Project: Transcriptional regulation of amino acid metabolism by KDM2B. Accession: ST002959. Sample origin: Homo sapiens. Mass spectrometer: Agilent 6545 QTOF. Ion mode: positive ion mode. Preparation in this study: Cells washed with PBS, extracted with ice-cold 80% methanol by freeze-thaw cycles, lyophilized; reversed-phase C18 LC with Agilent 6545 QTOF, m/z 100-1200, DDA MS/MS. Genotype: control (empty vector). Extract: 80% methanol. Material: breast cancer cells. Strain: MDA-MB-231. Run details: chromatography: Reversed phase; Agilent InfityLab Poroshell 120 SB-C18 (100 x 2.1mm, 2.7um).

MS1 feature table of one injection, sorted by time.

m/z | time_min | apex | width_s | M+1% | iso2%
365.140 | 15.11 | 5.4e5 | 4 | 23 | -
620.362 | 15.11 | 3.4e5 | 4 | 43 | -
310.236 | 15.11 | 3.4e5 | 5 | - | -
363.146 | 15.11 | 2.3e5 | 5 | - | -
379.120 | 15.12 | 3.4e5 | 4 | 26 | -
304.248 | 15.12 | 2.9e5 | 6 | - | -
274.273 | 15.12 | 2.7e5 | 44 | - | -
114.055 | 15.12 | 2.3e5 | 6 | - | -
366.262 | 15.12 | 1.8e5 | 5 | - | -
485.123 | 15.13 | 2.6e5 | 5 | 32 | -
343.153 | 15.15 | 1.6e5 | 4 | - | -
318.299 | 15.16 | 7.9e5 | 5 | - | -
362.252 | 15.16 | 5.5e5 | 5 | 25 | -
345.226 | 15.16 | 4.2e5 | 5 | - | -
315.092 | 15.16 | 2.9e5 | 38 | - | -
483.143 | 15.16 | 1.9e5 | 6 | 33 | -
227.200 | 15.17 | 4.4e5 | 8 | - | -
262.237 | 15.17 | 2.0e5 | 3 | - | -
285.241 | 15.17 | 1.5e5 | 5 | - | -
527.042 | 15.19 | 3.9e5 | 4 | 28 | -
853.225 | 15.19 | 2.5e5 | 3 | 59 | -
360.150 | 15.19 | 2.1e5 | 26 | 29 | -
286.236 | 15.19 | 2.1e5 | 7 | - | -
111.080 | 15.19 | 2.0e5 | 88 | - | -
224.062 | 15.19 | 1.5e5 | 39 | - | -
332.119 | 15.20 | 1.3e6 | 38 | - | -
223.063 | 15.20 | 1.1e6 | 43 | - | -
449.099 | 15.20 | 5.5e5 | 4 | 20 | -
472.175 | 15.20 | 4.4e5 | 4 | 36 | -
270.242 | 15.20 | 1.7e5 | 6 | - | -
153.091 | 15.20 | 1.5e5 | 6 | - | -
297.082 | 15.22 | 1.1e6 | 51 | - | -
333.118 | 15.23 | 2.7e5 | 36 | - | -
267.267 | 15.23 | 2.5e5 | 21 | - | -
104.107 | 15.24 | 6.5e5 | 21 | - | -
225.184 | 15.24 | 4.7e5 | 12 | - | -
262.201 | 15.24 | 2.2e5 | 5 | - | -
214.252 | 15.25 | 1.8e5 | 3 | - | -
295.226 | 15.26 | 4.1e5 | 21 | - | -
374.341 | 15.26 | 3.3e5 | 4 | 23 | -
352.295 | 15.27 | 1.2e6 | 4 | 21 | -
278.199 | 15.27 | 1.1e6 | 2 | - | -
114.055 | 15.27 | 2.8e5 | 8 | - | -
317.267 | 15.27 | 2.4e5 | 15 | - | -
363.158 | 15.27 | 2.3e5 | 4 | - | -
298.081 | 15.27 | 2.1e5 | 53 | - | -
272.258 | 15.27 | 1.9e5 | 7 | - | -
317.161 | 15.27 | 1.9e5 | 3 | - | -
301.188 | 15.28 | 1.4e6 | 4 | - | -
163.111 | 15.28 | 8.0e5 | 4 | 10 | -
366.274 | 15.28 | 6.6e5 | 4 | 18 | -
379.131 | 15.28 | 5.6e5 | 4 | 20 | -
302.232 | 15.28 | 2.9e5 | 6 | - | -
285.205 | 15.28 | 2.9e5 | 6 | - | -
299.257 | 15.28 | 2.2e5 | 20 | - | -
358.294 | 15.28 | 2.1e5 | 22 | - | -
536.477 | 15.30 | 1.3e6 | 3 | 36 | -
297.289 | 15.30 | 8.9e5 | 6 | 21 | -
329.315 | 15.30 | 1.7e5 | 5 | - | -
139.111 | 15.30 | 1.5e5 | 40 | - | -
291.195 | 15.31 | 1.1e6 | 4 | 17 | -
191.085 | 15.31 | 8.8e5 | 4 | - | -
221.117 | 15.31 | 7.8e5 | 5 | 14 | -
147.044 | 15.31 | 3.5e5 | 4 | - | -
299.078 | 15.31 | 1.7e5 | 53 | - | -
515.550 | 15.32 | 4.1e5 | 3 | - | -
240.214 | 15.32 | 1.7e5 | 9 | - | -
193.158 | 15.33 | 3.3e5 | 11 | - | -
294.242 | 15.33 | 3.2e5 | 5 | - | -
181.158 | 15.33 | 1.5e5 | 5 | - | -
273.205 | 15.34 | 8.0e5 | 4 | - | -
284.294 | 15.34 | 4.5e5 | 4 | - | -
276.217 | 15.34 | 3.1e5 | 6 | - | -
282.205 | 15.37 | 2.0e5 | 4 | - | -
83.086 | 15.37 | 1.9e5 | 9 | - | -
270.278 | 15.37 | 1.5e5 | 3 | - | -
162.989 | 15.38 | 6.8e5 | 88 | - | -
411.122 | 15.38 | 3.0e5 | 5 | 30 | -
256.263 | 15.39 | 7.1e5 | 4 | - | -
288.195 | 15.40 | 2.6e5 | 13 | - | -
300.289 | 15.40 | 2.4e5 | 27 | - | -
346.134 | 15.40 | 1.5e5 | 55 | 24 | -
257.210 | 15.41 | 1.4e6 | 5 | - | -
498.270 | 15.41 | 1.0e6 | 4 | 25 | -
259.189 | 15.41 | 9.1e5 | 3 | - | -
274.237 | 15.41 | 5.7e5 | 10 | 20 | -
302.268 | 15.41 | 3.2e5 | 6 | 18 | -
115.075 | 15.41 | 3.1e5 | 209 | - | -
143.070 | 15.41 | 1.6e5 | 6 | - | -
297.290 | 15.44 | 1.2e6 | 6 | 21 | -
360.179 | 15.44 | 1.2e6 | 6 | 19 | -
163.075 | 15.44 | 9.3e5 | 3 | - | -
343.152 | 15.44 | 8.1e5 | 6 | 23 | -
388.210 | 15.44 | 3.1e5 | 6 | 25 | -
458.180 | 15.45 | 9.1e5 | 4 | 25 | -
311.305 | 15.45 | 5.7e5 | 19 | 23 | -
362.289 | 15.48 | 2.6e5 | 7 | 22 | -
327.252 | 15.48 | 2.1e5 | 13 | - | -
290.232 | 15.49 | 5.3e5 | 5 | - | -
301.236 | 15.49 | 4.1e5 | 5 | - | -
287.221 | 15.49 | 2.4e5 | 5 | - | -
221.153 | 15.51 | 8.0e5 | 5 | 15 | -
346.257 | 15.51 | 1.9e5 | 9 | 22 | -
288.253 | 15.52 | 1.2e6 | 5 | 15 | -
452.320 | 15.52 | 3.2e5 | 4 | - | -
497.159 | 15.52 | 2.6e5 | 5 | 28 | -
198.185 | 15.52 | 1.8e5 | 24 | - | -
281.247 | 15.52 | 1.7e5 | 12 | - | -
334.221 | 15.52 | 1.5e5 | 6 | - | -
443.111 | 15.53 | 4.8e5 | 4 | 21 | -
470.195 | 15.53 | 1.7e5 | 4 | - | -
133.079 | 15.54 | 1.0e6 | 16 | - | -
426.320 | 15.54 | 6.8e5 | 4 | - | -
432.387 | 15.54 | 2.6e5 | 19 | - | -
417.347 | 15.54 | 1.9e5 | 8 | 34 | -
343.192 | 15.54 | 1.7e5 | 14 | - | -
384.219 | 15.54 | 1.5e5 | 15 | - | -
326.324 | 15.54 | 1.5e5 | 10 | - | -
215.182 | 15.55 | 3.4e5 | 61 | - | -
209.153 | 15.55 | 3.2e5 | 25 | - | -
114.091 | 15.55 | 2.4e5 | 15 | - | -
471.107 | 15.56 | 3.9e5 | 6 | 31 | -
314.268 | 15.56 | 1.6e5 | 9 | - | -
173.132 | 15.56 | 1.5e5 | 21 | - | -
269.210 | 15.58 | 3.6e5 | 27 | - | -
431.383 | 15.59 | 8.3e5 | 20 | - | -
243.194 | 15.59 | 6.0e5 | 10 | - | -
375.218 | 15.59 | 5.4e5 | 18 | - | -
325.320 | 15.60 | 6.8e5 | 10 | - | -
251.200 | 15.60 | 1.5e5 | 19 | - | -
241.226 | 15.61 | 5.0e5 | 15 | - | -
301.140 | 15.61 | 2.9e5 | 4 | - | -
352.248 | 15.61 | 2.6e5 | 3 | - | -
286.236 | 15.62 | 5.9e5 | 8 | 24 | -
150.026 | 15.62 | 2.8e5 | 6 | - | -
315.252 | 15.62 | 2.6e5 | 18 | - | -
205.085 | 15.63 | 9.7e5 | 6 | 14 | -
288.252 | 15.63 | 8.8e5 | 5 | - | -
323.232 | 15.63 | 3.0e5 | 5 | - | -
330.168 | 15.65 | 1.1e6 | 5 | 23 | -
284.294 | 15.65 | 3.3e5 | 4 | - | -
335.124 | 15.65 | 2.8e5 | 4 | - | -
386.232 | 15.65 | 2.8e5 | 5 | 29 | -
316.283 | 15.65 | 2.0e5 | 8 | - | -
362.252 | 15.65 | 1.6e5 | 9 | - | -
274.273 | 15.66 | 2.7e5 | 4 | - | -
334.293 | 15.66 | 2.5e5 | 6 | - | -
169.085 | 15.67 | 2.4e5 | 361 | - | -
83.086 | 15.67 | 2.1e5 | 135 | - | -
207.174 | 15.67 | 1.6e5 | 55 | - | -
329.182 | 15.68 | 1.3e6 | 4 | - | -
407.125 | 15.68 | 5.4e5 | 3 | 20 | -
264.195 | 15.68 | 3.7e5 | 4 | - | -
394.269 | 15.68 | 2.0e5 | 5 | - | -
281.247 | 15.68 | 1.9e5 | 5 | 28 | -
380.241 | 15.68 | 1.8e5 | 4 | - | -
426.319 | 15.68 | 1.8e5 | 4 | - | -
366.263 | 15.68 | 1.6e5 | 6 | - | -
306.193 | 15.69 | 6.2e5 | 5 | - | -
114.055 | 15.69 | 2.5e5 | 7 | - | -
548.206 | 15.69 | 1.7e5 | 6 | 45 | -
284.258 | 15.69 | 1.6e5 | 3 | - | -
269.247 | 15.71 | 7.8e5 | 6 | - | -
286.273 | 15.71 | 4.3e5 | 5 | - | -
507.143 | 15.71 | 3.8e5 | 6 | 31 | -
289.236 | 15.71 | 2.5e5 | 6 | - | -
443.111 | 15.73 | 3.3e5 | 4 | - | -
285.241 | 15.73 | 1.8e5 | 23 | - | -
281.294 | 15.74 | 4.5e5 | 3 | - | -
335.231 | 15.74 | 2.6e5 | 4 | - | -
303.206 | 15.74 | 2.4e5 | 4 | - | -
469.127 | 15.76 | 3.8e5 | 4 | 34 | -
288.216 | 15.76 | 3.0e5 | 4 | - | -
241.215 | 15.77 | 3.6e5 | 4 | - | -
330.263 | 15.77 | 2.8e5 | 8 | - | -
461.077 | 15.80 | 4.5e5 | 5 | 27 | 27
261.184 | 15.81 | 2.4e5 | 6 | - | -
114.091 | 15.82 | 2.4e5 | 17 | - | -
404.300 | 15.82 | 1.8e5 | 14 | - | -
436.325 | 15.82 | 1.7e5 | 10 | 29 | -
288.195 | 15.83 | 2.5e5 | 4 | - | -
275.106 | 15.83 | 2.4e5 | 4 | - | -
453.367 | 15.83 | 2.4e5 | 4 | - | -
478.337 | 15.83 | 1.8e5 | 17 | 37 | -
233.189 | 15.84 | 1.6e5 | 6 | - | -
364.294 | 15.85 | 1.2e6 | 5 | 22 | -
323.232 | 15.85 | 9.6e5 | 5 | - | -
391.130 | 15.85 | 7.9e5 | 5 | 23 | 11
289.191 | 15.85 | 6.3e5 | 5 | - | -
322.248 | 15.85 | 4.2e5 | 5 | - | -
314.191 | 15.85 | 3.5e5 | 3 | - | -
308.232 | 15.85 | 2.5e5 | 3 | - | -
274.273 | 15.85 | 2.4e5 | 6 | - | -
350.280 | 15.85 | 2.2e5 | 4 | - | -
203.142 | 15.85 | 1.6e5 | 5 | - | -
351.238 | 15.85 | 1.6e5 | 5 | - | -
326.378 | 15.87 | 1.2e6 | 4 | 21 | -
378.274 | 15.87 | 6.5e5 | 5 | 23 | -
369.135 | 15.87 | 6.1e5 | 4 | 17 | 26
259.166 | 15.87 | 4.2e5 | 4 | - | -
337.108 | 15.87 | 3.7e5 | 4 | - | -
163.111 | 15.87 | 3.6e5 | 3 | - | -
353.162 | 15.87 | 3.4e5 | 4 | - | -
351.124 | 15.87 | 3.4e5 | 4 | - | -
293.174 | 15.88 | 1.4e6 | 8 | 20 | -
321.165 | 15.88 | 1.6e5 | 4 | - | -
382.315 | 15.89 | 2.8e5 | 4 | - | -
362.252 | 15.89 | 2.1e5 | 7 | - | -
360.361 | 15.90 | 1.2e6 | 5 | 26 | -
330.336 | 15.90 | 3.5e5 | 4 | - | -
334.221 | 15.90 | 1.8e5 | 6 | - | -
315.195 | 15.91 | 6.9e5 | 5 | - | -
274.237 | 15.91 | 2.6e5 | 3 | - | -
266.210 | 15.91 | 2.2e5 | 5 | - | -
417.320 | 15.92 | 1.8e5 | 4 | - | -
254.229 | 15.92 | 1.6e5 | 5 | - | -
342.299 | 15.92 | 1.5e5 | 11 | - | -
257.210 | 15.94 | 4.8e5 | 6 | - | -
314.268 | 15.94 | 3.7e5 | 8 | - | -
239.200 | 15.94 | 3.2e5 | 11 | - | -
426.341 | 15.95 | 2.8e5 | 5 | - | -
260.222 | 15.95 | 2.1e5 | 5 | - | -
276.216 | 15.95 | 2.0e5 | 10 | - | -
251.199 | 15.95 | 1.8e5 | 13 | - | -
252.159 | 15.95 | 1.6e5 | 5 | - | -
350.340 | 15.96 | 4.7e5 | 4 | 22 | -
273.205 | 15.96 | 3.9e5 | 5 | - | -
287.221 | 15.96 | 2.1e5 | 4 | - | -
290.231 | 15.96 | 1.6e5 | 3 | - | -
299.257 | 15.97 | 2.5e5 | 13 | - | -
334.295 | 15.98 | 2.6e5 | 4 | - | -
270.242 | 15.99 | 4.2e5 | 6 | - | -
241.227 | 15.99 | 3.0e5 | 13 | - | -
357.171 | 15.99 | 2.7e5 | 5 | - | -
470.368 | 15.99 | 2.7e5 | 4 | 24 | -
269.210 | 15.99 | 2.3e5 | 34 | - | -
256.226 | 16.01 | 9.1e5 | 5 | - | -
225.221 | 16.01 | 7.3e5 | 6 | - | -
594.158 | 16.01 | 4.2e5 | 4 | 39 | -
348.273 | 16.01 | 3.7e5 | 8 | 20 | -
358.294 | 16.01 | 2.6e5 | 6 | - | -
347.326 | 16.01 | 1.5e5 | 5 | - | -
160.989 | 16.01 | 1.5e5 | 154 | - | -
313.328 | 16.02 | 2.6e5 | 10 | - | -
359.257 | 16.02 | 1.8e5 | 4 | - | -
280.209 | 16.02 | 1.6e5 | 43 | - | -
389.111 | 16.03 | 7.5e5 | 13 | 28 | 16
199.180 | 16.03 | 7.1e5 | 122 | - | -
302.232 | 16.03 | 4.5e5 | 18 | - | -
233.189 | 16.03 | 2.5e5 | 6 | - | -
439.153 | 16.03 | 1.7e5 | 4 | 40 | -
304.247 | 16.04 | 6.0e5 | 5 | - | -
339.263 | 16.04 | 3.6e5 | 3 | 23 | -
406.138 | 16.04 | 3.4e5 | 8 | 26 | 20
514.393 | 16.04 | 2.2e5 | 4 | - | -
301.236 | 16.04 | 1.8e5 | 6 | - | -
299.305 | 16.05 | 1.1e6 | 4 | 21 | -
315.252 | 16.05 | 5.1e5 | 6 | - | -
287.221 | 16.05 | 2.4e5 | 7 | - | -
241.216 | 16.06 | 3.3e5 | 8 | - | -
344.315 | 16.08 | 2.6e5 | 20 | 24 | -
335.231 | 16.09 | 6.6e5 | 5 | - | -
165.988 | 16.09 | 5.0e5 | 223 | - | -
313.273 | 16.09 | 3.8e5 | 6 | - | -
303.206 | 16.09 | 3.1e5 | 4 | - | -
380.290 | 16.09 | 2.3e5 | 4 | - | -
558.420 | 16.09 | 1.5e5 | 5 | - | -
253.226 | 16.10 | 9.8e5 | 8 | 15 | -
273.205 | 16.10 | 2.8e5 | 4 | - | -
330.263 | 16.10 | 2.7e5 | 15 | - | -
163.132 | 16.11 | 2.1e5 | 43 | - | -
444.308 | 16.11 | 1.7e5 | 4 | - | -
139.111 | 16.11 | 1.5e5 | 25 | - | -
402.375 | 16.11 | 1.5e5 | 21 | - | -
181.038 | 16.12 | 6.1e5 | 93 | - | -
295.226 | 16.12 | 4.0e5 | 31 | - | -
362.289 | 16.12 | 3.1e5 | 11 | - | -
237.220 | 16.15 | 3.9e5 | 9 | - | -
312.325 | 16.16 | 1.2e6 | 24 | 21 | -
107.049 | 16.17 | 1.2e6 | 4 | - | -
402.357 | 16.17 | 2.8e5 | 4 | - | -
284.189 | 16.17 | 2.0e5 | 6 | - | -
275.221 | 16.17 | 1.9e5 | 4 | - | -
336.228 | 16.18 | 1.0e6 | 4 | 19 | -
290.268 | 16.18 | 9.8e5 | 11 | - | -
252.195 | 16.18 | 7.5e5 | 4 | - | -
364.258 | 16.18 | 5.2e5 | 4 | 19 | -
341.182 | 16.18 | 3.7e5 | 4 | 21 | -
273.242 | 16.18 | 3.7e5 | 6 | - | -
385.133 | 16.18 | 2.4e5 | 6 | - | -
257.210 | 16.19 | 4.5e5 | 5 | - | -
390.284 | 16.19 | 2.5e5 | 5 | - | -
383.126 | 16.19 | 2.3e5 | 4 | 28 | -
373.257 | 16.19 | 2.3e5 | 4 | - | -
372.346 | 16.19 | 2.2e5 | 3 | - | -
300.289 | 16.19 | 2.1e5 | 22 | - | -
278.174 | 16.20 | 7.6e5 | 4 | - | -
294.177 | 16.20 | 1.7e5 | 5 | - | -
327.252 | 16.22 | 2.2e5 | 20 | - | -
127.072 | 16.22 | 2.1e5 | 105 | - | -
298.273 | 16.23 | 8.0e5 | 5 | - | -
411.122 | 16.23 | 3.7e5 | 5 | 31 | -
306.263 | 16.24 | 6.1e5 | 6 | - | -
339.336 | 16.24 | 4.9e5 | 6 | - | -
241.227 | 16.24 | 3.7e5 | 5 | - | -
429.111 | 16.25 | 8.6e5 | 4 | 29 | -
348.252 | 16.26 | 3.2e5 | 4 | 37 | -
267.242 | 16.27 | 4.9e5 | 25 | - | -
257.246 | 16.27 | 3.4e5 | 4 | - | -
302.231 | 16.27 | 2.5e5 | 4 | - | -
268.262 | 16.27 | 2.1e5 | 4 | - | -
325.320 | 16.29 | 1.2e6 | 11 | 22 | -
274.273 | 16.29 | 2.6e5 | 32 | - | -
353.351 | 16.30 | 3.9e5 | 18 | - | -
519.142 | 16.31 | 4.0e5 | 7 | 32 | -
253.216 | 16.32 | 1.3e6 | 5 | 16 | -
127.979 | 16.32 | 6.1e5 | 579 | - | -
247.169 | 16.32 | 1.6e5 | 6 | - | -
369.124 | 16.33 | 4.1e5 | 4 | 19 | -
235.205 | 16.33 | 3.8e5 | 3 | 20 | -
386.151 | 16.33 | 1.5e5 | 4 | - | -
287.221 | 16.34 | 9.6e5 | 4 | - | -
111.117 | 16.34 | 7.3e5 | 4 | - | -
468.307 | 16.34 | 3.4e5 | 5 | 24 | -
309.203 | 16.34 | 1.6e5 | 4 | - | -
356.314 | 16.34 | 1.5e5 | 4 | - | -
171.989 | 16.36 | 2.5e5 | 214 | - | -
362.289 | 16.37 | 1.8e5 | 11 | - | -
307.189 | 16.39 | 3.2e5 | 15 | - | -
308.279 | 16.39 | 2.5e5 | 4 | - | -
214.216 | 16.40 | 8.3e5 | 4 | 15 | -
276.216 | 16.41 | 3.1e5 | 5 | - | -
114.055 | 16.43 | 2.2e5 | 8 | - | -
255.231 | 16.45 | 1.4e6 | 5 | - | -
160.005 | 16.45 | 7.1e5 | 423 | - | -
290.268 | 16.45 | 6.4e5 | 4 | - | -
352.304 | 16.45 | 3.8e5 | 4 | - | -
309.326 | 16.45 | 2.9e5 | 4 | - | -
385.350 | 16.45 | 1.8e5 | 17 | - | -
239.236 | 16.45 | 1.7e5 | 4 | - | -
258.242 | 16.47 | 6.0e5 | 6 | 16 | -
314.268 | 16.47 | 4.4e5 | 5 | - | -
403.231 | 16.47 | 3.1e5 | 4 | - | -
342.299 | 16.47 | 2.0e5 | 5 | - | -
297.241 | 16.48 | 8.6e5 | 6 | - | -
330.263 | 16.48 | 5.2e5 | 3 | - | -
311.257 | 16.48 | 3.9e5 | 4 | - | -
235.205 | 16.50 | 8.0e5 | 4 | 15 | -
396.330 | 16.50 | 7.2e5 | 4 | 20 | -
293.208 | 16.50 | 3.6e5 | 4 | - | -
334.309 | 16.50 | 2.2e5 | 10 | - | -
358.294 | 16.50 | 2.1e5 | 5 | - | -
217.194 | 16.50 | 1.5e5 | 4 | - | -
253.216 | 16.51 | 1.3e6 | 5 | 18 | -
359.314 | 16.51 | 2.8e5 | 11 | - | -
256.226 | 16.51 | 2.3e5 | 6 | - | -
301.236 | 16.51 | 2.0e5 | 4 | - | -
302.268 | 16.52 | 7.4e5 | 6 | 18 | -
384.345 | 16.52 | 5.0e5 | 15 | - | -
257.210 | 16.52 | 4.5e5 | 4 | - | -
330.299 | 16.52 | 4.3e5 | 4 | - | -
239.199 | 16.52 | 3.5e5 | 7 | - | -
485.123 | 16.52 | 3.2e5 | 4 | 29 | -
299.257 | 16.53 | 1.4e6 | 6 | 20 | -
440.358 | 16.53 | 6.2e5 | 3 | - | -
263.236 | 16.54 | 5.7e5 | 4 | 19 | -
332.330 | 16.54 | 4.9e5 | 99 | - | -
372.345 | 16.54 | 4.5e5 | 4 | 24 | -
531.407 | 16.54 | 4.1e5 | 36 | - | -
344.315 | 16.54 | 3.3e5 | 5 | 22 | -
301.215 | 16.54 | 2.1e5 | 3 | - | -
329.268 | 16.54 | 1.9e5 | 4 | - | -
320.242 | 16.54 | 1.8e5 | 6 | - | -
321.239 | 16.54 | 1.7e5 | 4 | - | -
307.200 | 16.54 | 1.5e5 | 44 | - | -
484.384 | 16.55 | 5.2e5 | 5 | 22 | -
410.325 | 16.55 | 1.8e5 | 3 | - | -
290.268 | 16.59 | 4.9e5 | 6 | - | -
358.366 | 16.59 | 3.6e5 | 4 | - | -
237.220 | 16.59 | 2.8e5 | 5 | 20 | -
273.242 | 16.59 | 1.7e5 | 4 | - | -
528.410 | 16.60 | 4.5e5 | 4 | 29 | -
468.307 | 16.60 | 4.1e5 | 4 | 26 | -
156.952 | 16.60 | 2.2e5 | 149 | - | -
339.206 | 16.60 | 2.0e5 | 4 | - | -
368.387 | 16.60 | 1.6e5 | 41 | - | -
505.144 | 16.63 | 5.7e5 | 6 | 36 | -
236.073 | 16.63 | 5.5e5 | 206 | - | -
572.436 | 16.63 | 3.4e5 | 4 | 24 | -
293.173 | 16.63 | 1.6e5 | 9 | - | -
437.373 | 16.63 | 1.5e5 | 4 | - | -
325.320 | 16.64 | 3.8e5 | 4 | - | -
111.080 | 16.64 | 1.8e5 | 138 | - | -
243.194 | 16.65 | 6.0e5 | 11 | - | -
259.190 | 16.65 | 2.9e5 | 11 | - | -
616.463 | 16.65 | 2.1e5 | 4 | 42 | -
193.158 | 16.65 | 1.9e5 | 16 | - | -
242.211 | 16.66 | 9.0e5 | 15 | - | -
209.153 | 16.66 | 5.1e5 | 11 | 17 | -
198.185 | 16.66 | 3.6e5 | 11 | - | -
